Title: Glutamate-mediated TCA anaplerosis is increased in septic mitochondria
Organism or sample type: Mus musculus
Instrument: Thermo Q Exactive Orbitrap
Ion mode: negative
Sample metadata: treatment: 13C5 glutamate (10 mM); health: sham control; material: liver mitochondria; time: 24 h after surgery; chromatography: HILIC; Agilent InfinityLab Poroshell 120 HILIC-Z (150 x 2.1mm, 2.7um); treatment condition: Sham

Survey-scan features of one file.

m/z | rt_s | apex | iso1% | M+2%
399.117 | 473 | 3.5e5 | - | -
325.018 | 474 | 2.1e5 | - | -
303.097 | 478 | 1.4e6 | 14 | -
202.027 | 478 | 4.1e5 | - | -
385.101 | 478 | 2.1e5 | - | -
208.066 | 479 | 1.6e6 | - | -
85.030 | 479 | 3.1e5 | - | -
317.127 | 479 | 2.5e5 | - | -
103.040 | 479 | 5.0e6 | - | -
127.015 | 479 | 2.1e6 | - | -
87.009 | 479 | 7.0e5 | - | -
119.035 | 479 | 5.3e5 | - | -
118.030 | 479 | 4.5e5 | - | -
99.009 | 479 | 4.1e5 | - | -
155.002 | 479 | 3.2e5 | - | -
299.139 | 479 | 2.8e5 | - | -
113.025 | 479 | 2.8e5 | - | -
100.004 | 479 | 2.2e5 | - | -
333.108 | 480 | 9.7e5 | 13 | -
451.269 | 480 | 4.1e5 | 23 | -
292.131 | 480 | 4.2e6 | 15 | -
374.135 | 480 | 3.7e5 | 17 | -
415.112 | 480 | 2.1e5 | - | -
217.004 | 484 | 4.9e6 | 6 | -
201.026 | 484 | 3.3e6 | 6 | -
299.007 | 484 | 7.7e5 | - | -
156.991 | 484 | 2.7e5 | - | -
488.192 | 485 | 2.5e5 | - | -
518.203 | 485 | 2.1e5 | 23 | -
302.067 | 486 | 3.5e6 | 11 | 29
312.096 | 486 | 8.6e5 | 11 | -
320.163 | 486 | 8.6e5 | - | -
107.037 | 486 | 5.9e5 | - | -
356.122 | 486 | 2.6e5 | - | -
277.120 | 486 | 2.4e5 | - | -
327.109 | 486 | 2.3e5 | - | -
92.026 | 486 | 2.0e5 | - | -
370.138 | 486 | 1.4e6 | 16 | 14
135.045 | 486 | 6.1e5 | - | -
342.107 | 486 | 4.3e5 | - | -
408.115 | 486 | 2.4e5 | - | -
203.024 | 487 | 4.9e5 | - | -
378.216 | 488 | 3.2e5 | - | -
381.011 | 489 | 3.0e5 | - | -
283.030 | 491 | 6.3e5 | - | -
183.028 | 491 | 2.5e5 | - | -
119.035 | 492 | 3.9e5 | - | -
321.131 | 493 | 3.4e6 | 13 | -
212.076 | 493 | 3.0e6 | - | -
187.109 | 493 | 1.2e6 | 8 | -
343.113 | 493 | 1.2e6 | 13 | -
313.103 | 493 | 9.2e5 | 11 | -
253.082 | 493 | 5.0e5 | - | -
248.097 | 493 | 2.9e5 | - | -
365.096 | 493 | 3.9e5 | - | -
387.140 | 493 | 2.0e5 | - | -
335.085 | 494 | 5.3e5 | 12 | -
365.158 | 494 | 3.5e5 | 14 | -
247.113 | 495 | 2.3e6 | 11 | 4
314.210 | 495 | 2.1e5 | - | -
329.116 | 496 | 2.4e5 | - | -
287.995 | 497 | 2.1e5 | - | -
429.127 | 498 | 2.5e5 | - | -
221.094 | 498 | 2.8e6 | 11 | -
347.124 | 498 | 1.4e6 | 16 | -
290.116 | 498 | 1.3e6 | 14 | -
343.092 | 499 | 1.6e6 | 12 | -
105.020 | 499 | 7.9e5 | - | -
365.075 | 499 | 3.7e5 | 15 | -
116.036 | 499 | 3.5e5 | - | -
406.098 | 499 | 1.3e6 | 14 | -
373.174 | 499 | 2.3e5 | - | -
284.163 | 500 | 3.7e5 | 15 | -
291.103 | 500 | 2.9e5 | - | -
360.179 | 501 | 4.9e5 | 16 | -
142.021 | 502 | 8.2e5 | - | -
133.052 | 502 | 1.1e6 | - | -
223.021 | 503 | 1.8e6 | - | -
305.024 | 503 | 1.1e6 | - | -
387.028 | 503 | 4.4e5 | - | -
187.042 | 503 | 2.8e5 | - | -
127.015 | 505 | 2.0e6 | - | -
157.012 | 505 | 4.7e5 | - | -
267.047 | 505 | 3.9e5 | - | -
201.039 | 505 | 2.9e5 | - | -
355.089 | 506 | 6.5e5 | 13 | -
331.142 | 506 | 3.0e5 | 20 | -
249.129 | 506 | 2.2e5 | - | -
249.056 | 506 | 2.2e5 | - | -
267.097 | 507 | 3.8e6 | 11 | -
78.959 | 507 | 1.5e6 | - | -
327.119 | 507 | 1.1e6 | 15 | -
349.100 | 507 | 9.9e5 | 15 | -
201.125 | 507 | 9.4e5 | 10 | -
272.114 | 507 | 7.5e5 | - | -
147.020 | 507 | 5.7e5 | - | -
255.149 | 507 | 5.5e5 | - | -
227.105 | 507 | 3.8e5 | - | -
342.113 | 507 | 3.1e5 | - | -
332.135 | 507 | 2.4e5 | - | -
116.072 | 507 | 2.3e5 | - | -
246.112 | 507 | 2.2e5 | - | -
157.135 | 507 | 2.1e5 | - | -
354.117 | 507 | 2.0e5 | - | -
317.113 | 508 | 7.8e5 | 19 | -
371.145 | 508 | 2.2e5 | - | -
291.990 | 508 | 3.6e5 | - | -
256.125 | 509 | 1.3e6 | - | -
327.047 | 509 | 2.4e6 | 8 | -
278.107 | 509 | 6.0e5 | 6 | -
409.051 | 509 | 4.8e5 | 12 | -
152.996 | 510 | 3.2e5 | - | -
181.010 | 510 | 3.2e5 | - | -
171.007 | 510 | 2.0e5 | - | -
360.119 | 510 | 4.1e5 | 16 | -
261.030 | 510 | 2.6e5 | - | -
278.116 | 511 | 4.1e6 | 14 | -
201.026 | 511 | 2.8e6 | - | -
96.970 | 512 | 3.9e6 | - | -
185.044 | 512 | 2.3e6 | - | -
341.110 | 512 | 2.2e6 | - | -
229.070 | 512 | 5.3e5 | 9 | -
298.178 | 513 | 1.3e6 | 14 | -
483.135 | 513 | 4.1e5 | - | -
213.074 | 513 | 2.1e5 | - | -
221.026 | 513 | 2.0e5 | - | -
78.959 | 513 | 3.0e6 | - | -
401.132 | 513 | 9.9e5 | 18 | -
160.999 | 513 | 2.7e5 | - | -
174.114 | 514 | 1.4e6 | 9 | -
560.143 | 514 | 1.1e6 | 22 | -
582.124 | 514 | 7.4e5 | 21 | -
286.142 | 514 | 2.0e5 | - | -
308.100 | 515 | 3.0e6 | 12 | 2
279.568 | 515 | 9.4e5 | 18 | -
390.103 | 515 | 5.6e5 | 13 | -
234.136 | 515 | 2.3e5 | - | -
178.973 | 515 | 3.4e6 | - | -
282.959 | 516 | 8.1e5 | - | -
343.996 | 516 | 5.8e5 | 13 | -
357.105 | 517 | 4.3e5 | 15 | -
396.116 | 517 | 3.9e5 | 16 | -
204.052 | 517 | 2.9e5 | - | -
238.982 | 517 | 2.7e5 | - | -
220.084 | 518 | 1.7e6 | 9 | -
336.889 | 518 | 9.6e5 | - | -
254.960 | 518 | 5.4e5 | - | -
174.948 | 518 | 3.8e5 | - | -
276.942 | 518 | 3.8e5 | - | -
296.164 | 518 | 3.1e5 | 15 | -
242.066 | 518 | 2.7e5 | - | -
194.947 | 519 | 3.5e6 | - | -
176.937 | 519 | 2.1e6 | - | -
280.169 | 519 | 2.0e6 | 13 | -
198.919 | 519 | 1.9e6 | - | -
314.907 | 519 | 1.1e6 | - | -
439.088 | 519 | 8.9e5 | 12 | -
421.068 | 519 | 5.9e5 | 13 | -
376.138 | 519 | 5.3e5 | 13 | -
158.926 | 519 | 4.6e5 | - | -
532.843 | 519 | 4.5e5 | - | -
412.884 | 519 | 4.5e5 | - | -
292.925 | 519 | 3.5e5 | - | -
201.018 | 519 | 2.6e5 | - | -
652.802 | 519 | 2.1e5 | - | -
259.023 | 519 | 2.9e6 | 6 | -
298.933 | 519 | 6.2e5 | - | -
434.866 | 519 | 5.6e5 | - | -
238.911 | 519 | 4.9e5 | - | -
456.848 | 519 | 3.3e5 | - | -
554.825 | 519 | 2.7e5 | - | -
276.938 | 519 | 2.0e5 | - | -
122.907 | 520 | 3.7e6 | - | -
223.000 | 520 | 1.6e6 | 4 | 8
282.123 | 520 | 8.2e5 | - | -
271.023 | 520 | 5.6e5 | - | -
178.961 | 520 | 4.9e5 | 12 | 14
260.964 | 520 | 3.5e5 | - | -
576.807 | 520 | 2.1e5 | - | -
318.878 | 520 | 2.0e5 | - | -
260.977 | 520 | 9.0e5 | - | -
209.067 | 520 | 5.0e5 | - | -
200.955 | 520 | 3.4e5 | - | -
220.885 | 520 | 2.6e5 | - | -
260.893 | 520 | 2.2e5 | - | -
207.052 | 521 | 3.1e6 | 6 | -
140.918 | 522 | 1.8e6 | - | -
305.003 | 522 | 2.2e5 | - | -
345.277 | 522 | 2.0e5 | - | -
289.055 | 522 | 2.0e5 | - | -
379.137 | 523 | 2.2e5 | - | -
430.054 | 524 | 5.8e5 | 16 | 13
309.144 | 524 | 2.7e5 | - | -
164.958 | 524 | 2.5e5 | - | -
235.040 | 524 | 2.2e5 | - | -
127.002 | 525 | 2.5e6 | 3 | -
114.056 | 525 | 8.8e5 | 7 | -
251.066 | 525 | 3.5e5 | - | -
202.988 | 525 | 3.3e5 | - | -
171.028 | 525 | 2.9e5 | - | -
